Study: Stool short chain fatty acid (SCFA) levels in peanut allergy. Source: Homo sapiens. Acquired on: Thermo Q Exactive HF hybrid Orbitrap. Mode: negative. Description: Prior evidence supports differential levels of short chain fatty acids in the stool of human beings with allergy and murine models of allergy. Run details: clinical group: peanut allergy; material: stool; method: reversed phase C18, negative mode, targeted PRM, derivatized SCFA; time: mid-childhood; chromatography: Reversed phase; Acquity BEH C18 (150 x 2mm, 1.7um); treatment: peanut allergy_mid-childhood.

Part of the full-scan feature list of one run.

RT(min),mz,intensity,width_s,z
7.34,362.9693,1.7e4,4,-
7.34,364.9669,1.5e4,4,-
7.34,244.9855,1.1e4,39,-
7.34,235.9915,8.7e3,4,-
7.34,304.0523,7.4e3,3,-
7.34,174.9972,7.2e3,3,-
7.34,365.8895,5.7e3,11,-
7.34,163.0393,4.7e3,28,-
7.34,197.0815,4.1e3,9,-
7.34,267.0756,4.0e3,3,-
7.34,327.8597,3.7e3,3,-
7.34,329.1432,1.7e4,14,-
7.34,299.0961,1.0e4,26,-
7.34,205.0116,5.4e3,39,-
7.34,240.9029,4.9e3,6,-
7.34,324.9429,4.5e3,27,-
7.34,294.1100,4.1e3,2,-
7.34,285.9271,4.0e3,8,-
7.34,182.8961,4.0e3,5,-
7.34,180.8123,3.8e3,6,-
7.35,157.8716,7.5e3,8,-
7.35,424.1506,5.2e3,3,-
7.35,303.9323,4.6e3,12,-
7.35,231.0874,3.8e3,5,-
7.35,296.0211,5.7e3,3,-
7.35,390.8748,3.9e3,3,-
7.35,360.9747,3.7e3,2,-
7.36,300.0741,4.3e3,1,-
7.36,374.0374,6.1e3,3,-
7.36,171.8313,4.6e3,9,-
7.37,203.1477,2.2e4,3,-
7.37,158.8923,4.5e3,63,-
7.37,259.0139,3.7e3,8,-
7.37,420.2147,1.5e4,3,1
7.37,305.9180,5.9e3,63,-
7.38,229.1445,5.0e3,55,-
7.38,438.8744,4.2e3,26,-
7.38,191.1073,3.8e3,9,-
7.39,443.0939,7.9e3,2,-
7.39,191.9307,4.1e3,4,-
7.40,242.8747,3.8e3,3,-
7.41,396.2084,6.6e3,2,-
7.41,364.1324,1.8e4,4,-
7.41,395.0332,1.1e4,3,-
7.41,217.8653,1.0e4,64,-
7.41,362.1727,7.6e3,5,-
7.41,297.1419,4.5e3,4,-
7.41,375.8444,4.4e3,53,-
7.41,432.1196,4.0e3,2,-
7.42,393.0357,1.3e4,4,-
7.42,187.8883,5.4e3,65,-
7.42,377.8675,4.0e3,13,-
7.42,233.0681,1.0e4,3,-
7.42,334.1186,7.7e3,3,-
7.42,157.8717,7.0e3,7,-
7.43,347.0612,7.8e3,3,-
7.43,264.9096,4.7e3,5,-
7.43,245.1396,3.7e3,8,-
7.43,263.8897,3.7e3,2,-
7.44,485.1935,6.9e3,3,-
7.44,439.1880,6.1e3,3,-
7.44,317.1510,5.5e3,2,-
7.44,390.9019,4.0e3,24,-
7.44,322.8935,3.7e3,16,-
7.44,340.0224,1.2e4,3,-
7.44,248.9096,4.5e3,15,-
7.44,407.1190,2.0e4,3,1
7.44,235.9905,9.7e3,9,-
7.44,324.8591,4.8e3,62,-
7.44,324.8825,3.9e3,10,-
7.44,239.1288,3.7e3,10,-
7.45,378.0560,7.2e3,3,-
7.45,208.9606,4.2e3,7,-
7.46,174.9154,5.3e3,2,-
7.46,235.8634,5.9e3,3,-
7.46,395.9618,3.7e3,11,-
7.46,204.9664,3.8e3,6,-
7.47,174.9966,7.3e3,9,-
7.47,224.0676,6.8e3,3,-
7.47,181.0160,5.5e3,15,-
7.48,191.9303,4.4e3,9,-
7.48,178.0252,2.3e4,3,-
7.48,196.9465,1.3e4,5,-
7.48,338.0610,8.6e3,3,-
7.48,442.1100,5.1e3,3,-
7.48,324.0452,4.9e3,2,-
7.49,328.1168,5.4e3,3,-
7.49,284.9250,4.9e3,63,-
7.49,325.0980,1.8e4,2,-
7.49,439.0911,9.9e3,3,-
7.49,286.9701,4.0e3,13,-
7.49,321.9119,3.8e3,8,-
7.51,351.1315,5.2e3,3,-
7.51,261.8927,4.4e3,24,-
7.51,159.8860,3.8e3,27,-
7.51,174.9970,5.7e3,2,-
7.52,294.9856,4.2e3,18,-
7.52,241.9137,4.1e3,12,-
7.52,334.8809,3.9e3,16,-
7.52,301.9185,1.5e4,65,-
7.52,320.1004,5.9e3,3,-
7.52,235.1202,5.2e3,3,-
7.53,235.8616,9.7e3,5,-
7.53,211.0973,5.9e3,64,-
7.53,185.0426,5.8e3,55,-
7.53,155.9307,4.8e3,13,-
7.53,248.8914,4.6e3,5,-
7.53,321.1922,2.4e4,17,1
7.53,356.8310,8.2e3,66,-
7.53,296.9818,7.4e3,38,-
7.53,259.1190,5.2e3,19,-
7.53,173.1177,4.1e3,37,-
7.54,196.9465,1.4e4,4,-
7.54,157.8716,7.8e3,9,-
7.54,207.8780,4.7e3,6,-
7.54,180.8125,4.1e3,4,-
7.54,216.9187,4.1e3,16,-
7.54,170.8326,3.7e3,10,-
7.54,376.1633,5.6e3,5,-
7.54,342.8252,4.1e3,32,-
7.55,286.9126,5.8e3,64,-
7.55,162.9817,4.9e3,43,-
7.55,400.0767,7.9e3,3,-
7.55,294.0736,5.7e3,2,-
7.55,184.8953,4.2e3,23,-
7.56,237.9076,4.6e3,42,-
7.56,154.8977,4.4e3,39,-
7.56,213.1130,4.2e3,7,-
7.57,265.9109,2.4e4,65,-
7.57,235.9910,9.7e3,6,-
7.57,200.9191,8.0e3,66,-
7.57,174.9968,7.5e3,5,-
7.57,257.9088,6.7e3,51,-
7.57,181.0160,5.6e3,5,-
7.57,199.9393,4.7e3,27,-
7.57,249.0307,4.6e3,44,-
7.57,377.8443,4.4e3,31,-
7.57,324.8825,4.4e3,29,-
7.57,240.9029,3.9e3,18,-
7.57,389.1801,4.7e3,13,-
7.57,364.8783,4.5e3,62,-
7.58,271.1359,6.5e3,4,-
7.58,340.8865,4.2e3,44,-
7.58,445.1231,1.3e4,2,-
7.58,234.1581,5.3e3,43,-
7.58,264.9096,4.4e3,34,-
7.59,169.0499,4.9e3,14,-
7.59,192.0662,3.8e3,2,-
7.59,273.1348,3.8e3,23,-
7.60,196.9215,8.4e3,66,-
7.60,208.0360,6.5e3,3,-
7.60,314.8511,4.8e3,49,-
7.60,456.1895,3.7e3,4,-
7.61,376.1680,1.1e4,3,-
7.61,444.8916,4.0e3,41,-
7.61,439.1014,5.7e3,1,-
7.61,248.8915,4.2e3,3,-
7.61,396.1318,3.8e3,1,-
7.62,235.8619,9.7e3,4,-
7.62,490.1610,4.1e3,2,-
7.62,478.1815,5.1e3,3,-
7.63,218.9342,3.9e3,10,-
7.63,157.8715,7.2e3,7,-
7.63,342.9479,4.0e3,22,-
7.63,196.8944,3.9e3,9,-
7.64,213.1130,4.1e3,25,-
7.64,219.9499,4.0e3,5,-
7.64,166.9261,6.3e3,28,-
7.64,365.8895,5.2e3,7,-
7.64,377.8674,4.6e3,4,-
7.64,295.8820,4.3e3,58,-
7.64,327.8597,4.1e3,37,-
7.64,492.8063,3.7e3,4,-
7.65,200.1289,4.0e3,10,-
7.66,242.8747,4.6e3,1,-
7.66,181.9169,4.6e3,37,-
7.66,196.9465,1.5e4,23,-
7.66,179.0344,7.2e3,30,-
7.67,235.9911,9.3e3,4,-
7.67,174.9969,7.3e3,4,-
7.67,181.0162,5.3e3,4,-
7.67,207.9844,4.6e3,38,-
7.67,309.8799,9.6e3,65,-
7.67,417.9255,5.1e3,62,-
7.67,186.0015,4.6e3,25,-
7.67,261.8926,4.3e3,16,-
7.67,420.8601,4.0e3,13,-
7.67,154.0138,3.9e3,3,-
7.68,155.9307,3.7e3,8,-
7.68,398.8870,6.2e3,47,-
7.69,219.9311,4.5e3,12,-
7.69,198.9662,4.6e3,31,-
7.69,445.1908,4.3e3,2,-
7.69,173.1177,4.2e3,5,-
7.69,267.8872,4.0e3,45,-
7.69,289.0933,3.8e3,11,-
7.70,228.9940,1.1e4,48,-
7.70,207.9757,3.9e3,9,-
7.71,169.8329,9.6e3,60,-
7.71,389.8919,4.3e3,25,-
7.71,236.0961,4.1e3,3,-
7.71,357.1747,4.0e3,5,-
7.72,235.9907,9.3e3,4,-
7.72,191.9311,3.7e3,3,-
7.72,304.9179,6.2e3,27,-
7.72,467.1037,3.7e3,2,-
7.73,386.8628,4.1e3,11,-
7.73,207.8365,1.1e4,63,-
7.74,213.9108,4.9e3,43,-
7.74,438.8744,5.0e3,32,-
7.74,191.9306,4.0e3,1,-
7.74,248.8912,3.7e3,2,-
7.75,168.0296,4.0e3,14,-
7.75,208.9606,3.9e3,19,-
7.75,223.0283,1.2e4,2,-
7.75,210.9833,4.8e3,22,-
7.76,241.0389,1.5e4,2,-
7.76,221.0760,7.3e3,4,-
7.76,180.9298,5.5e3,5,-
7.76,355.0324,4.0e3,3,-
7.76,287.0447,1.9e4,3,-
7.76,282.9499,9.1e3,66,-
7.76,159.8860,4.5e3,16,-
7.76,376.1631,4.4e3,1,-
7.76,189.1127,4.3e3,23,-
7.76,191.9305,3.9e3,7,-
7.77,334.0661,1.5e4,4,-
7.77,380.0716,9.1e3,2,-
7.77,387.1151,4.5e3,49,-
7.77,171.8312,4.2e3,20,-
7.77,257.8194,4.0e3,6,-
7.77,182.9880,1.4e4,53,-
7.77,174.9966,7.3e3,15,-
7.77,160.9347,4.5e3,35,-
7.78,242.8748,4.9e3,17,-
7.79,157.8716,6.8e3,7,-
7.79,273.9236,5.6e3,64,-
7.79,334.8809,4.6e3,1,-
7.79,267.0465,3.8e3,7,-
7.80,193.0502,9.8e3,3,-
7.80,391.8973,3.7e3,5,-
7.80,492.8062,3.7e3,5,-
7.81,235.9904,1.0e4,11,-
7.81,180.9295,5.6e3,16,-
7.81,222.9061,3.7e3,6,-
7.82,181.0158,5.7e3,15,-
7.82,291.8749,3.7e3,4,-
7.82,407.1214,5.7e3,3,-
7.82,179.0708,4.3e3,21,-
7.82,185.9683,5.2e3,3,-
7.82,218.9341,3.8e3,11,-
7.83,167.8360,1.1e4,62,-
7.83,257.8194,5.2e3,7,-
7.83,184.8952,3.7e3,4,-
7.83,257.1397,6.5e3,10,-
7.83,347.0671,5.2e3,3,-
7.83,333.9135,4.0e3,3,-
7.84,380.9623,5.7e3,2,-
7.84,352.0590,5.2e3,3,-
7.84,370.1698,5.0e3,3,-
7.84,356.8883,4.5e3,29,-
7.84,429.1723,8.2e3,3,-
7.84,163.8967,7.9e3,62,-
7.84,329.1068,4.1e3,7,-
7.84,382.9600,4.0e3,2,-
7.85,416.1755,2.1e4,3,1
7.85,365.1779,5.0e3,3,-
7.85,338.1593,4.9e3,3,-
7.85,301.1761,8.4e3,3,-
7.86,350.9877,7.2e3,3,-
7.86,315.0951,6.7e3,3,-
7.86,156.9150,3.8e3,10,-
7.86,320.0867,1.2e4,3,-
7.86,348.9900,9.9e3,3,-
7.86,288.0762,4.6e3,5,-
7.87,265.8512,8.5e3,64,-
7.87,321.1207,6.4e3,2,-
7.87,297.0805,3.9e3,13,-
7.87,376.9041,6.8e3,65,-
7.87,255.8819,3.7e3,11,-
7.88,311.8338,4.9e3,41,-
7.88,393.8500,4.2e3,15,-
7.88,392.8699,3.8e3,2,-
7.89,181.9169,3.8e3,22,-
7.89,216.8535,3.7e3,5,-
7.89,308.1448,5.3e3,3,-
7.89,223.0950,9.9e3,11,-
7.89,322.8934,3.8e3,20,-
7.90,280.0942,1.9e4,3,-
7.90,394.0872,4.7e3,3,-
7.90,428.0749,8.6e3,2,-
7.90,286.0795,7.7e3,3,-
7.90,360.0876,4.9e3,2,-
7.90,384.1054,3.7e3,2,-
7.91,313.0986,8.9e3,3,-
7.91,279.0738,5.9e3,2,-
7.91,357.1380,9.4e3,15,-
7.91,387.0564,9.3e3,2,-
7.92,280.8986,7.4e3,43,-
7.92,329.1432,4.2e3,6,-
7.92,456.1896,4.0e3,1,-
7.93,293.0896,1.6e4,3,-
7.93,202.1163,7.7e3,10,-
7.93,361.0771,2.0e4,3,-
7.93,235.8618,9.7e3,9,-
7.93,287.9130,4.2e3,6,-
7.93,248.8911,4.0e3,8,-
7.93,199.9393,3.8e3,5,-
7.94,247.0838,1.9e4,3,-
7.94,174.9143,6.8e3,10,-
7.94,363.8699,5.3e3,38,-
7.94,218.9701,4.7e3,15,-
7.94,327.1276,1.2e4,9,-
7.94,357.1746,6.6e3,6,-
7.94,230.8999,5.8e3,64,-
7.94,344.1622,4.5e3,6,-
7.94,354.8968,4.3e3,9,-
7.94,164.8948,3.7e3,10,-
7.94,314.8743,6.7e3,26,-
7.95,308.9165,1.3e4,67,-
7.95,253.0160,1.2e4,4,-
7.95,345.8646,5.0e3,62,-
7.95,160.9147,4.4e3,40,-
7.95,338.0094,4.1e3,2,-
7.95,435.0597,4.0e3,2,-
7.95,267.0466,3.9e3,2,-
7.95,191.9308,3.7e3,4,-
7.95,222.9061,3.7e3,3,-
7.95,223.0915,9.3e3,3,-
7.95,292.9870,6.9e3,65,-
7.95,189.9207,6.6e3,53,-
7.95,388.8790,4.3e3,11,-
7.95,389.0544,4.2e3,2,-
7.95,393.8501,3.7e3,2,-
7.96,174.9969,5.7e3,4,-
7.96,173.9957,9.2e3,4,-
7.96,349.0794,8.5e3,3,-
7.96,184.0245,7.8e3,3,-
7.96,206.0068,7.0e3,4,-
7.96,181.0163,4.5e3,3,-
7.97,322.0604,8.1e3,3,-
7.97,168.0295,5.0e3,11,-
7.97,193.9263,4.8e3,63,-
7.97,354.0712,1.3e4,3,-
7.97,242.0338,4.3e3,4,-
7.98,193.0866,1.6e4,3,-
7.98,198.9661,4.9e3,2,-
7.98,173.1177,3.9e3,2,-
7.99,201.9058,8.5e3,57,-
7.99,239.0926,7.3e3,3,-
7.99,334.0660,6.1e3,3,-
7.99,332.9324,4.6e3,55,-
7.99,329.8388,7.9e3,50,-
7.99,314.8510,3.9e3,5,-
8.00,190.9468,4.7e3,37,-
8.01,393.1724,4.0e3,10,-
8.01,387.1150,3.7e3,3,-
8.02,185.0814,8.5e3,6,-
8.02,261.8926,3.9e3,6,-
8.03,311.8338,4.2e3,4,-
8.03,340.8865,4.2e3,9,-
8.03,235.9910,9.0e3,5,-
8.03,377.8442,4.7e3,19,-
8.03,244.8882,4.2e3,6,-
8.04,229.1321,2.2e4,2,-
8.04,326.1880,9.2e3,9,-
8.04,440.8897,7.5e3,22,-
8.04,181.0162,5.7e3,5,-
8.04,427.8588,5.5e3,17,-
8.04,245.1395,5.1e3,7,-
8.04,243.1238,4.8e3,25,-
8.04,365.1407,4.0e3,13,-
8.05,176.8835,6.6e3,3,-
8.05,368.8901,1.4e4,96,-
8.05,360.1569,9.3e3,2,-
8.06,275.9064,8.6e3,67,-
8.06,188.8871,7.6e3,2,-
8.06,324.9989,1.5e4,5,-
8.06,324.0878,1.3e4,1,-
8.06,235.8619,9.2e3,2,-
8.07,357.1864,2.3e4,4,-
8.07,196.9466,2.0e4,7,-
8.07,301.1235,2.2e4,4,-
8.07,436.0222,2.0e4,2,-
8.07,317.0038,1.9e4,5,-
8.08,325.0325,2.2e4,2,-
8.08,335.0333,2.0e4,5,-
8.08,427.9887,1.8e4,4,-
8.08,366.0353,1.8e4,4,-
8.08,152.0456,1.6e4,3,-
8.08,420.0125,1.5e4,3,-
8.08,397.0157,1.4e4,3,-
8.09,300.9321,2.0e4,4,-
8.09,182.1008,1.9e4,4,-
8.09,349.9724,1.9e4,4,-
8.09,341.1548,1.7e4,2,-
8.09,313.1120,2.0e4,5,-
8.09,225.5720,1.8e4,3,-
8.09,313.1236,1.7e4,4,-
8.09,227.5649,1.5e4,3,-
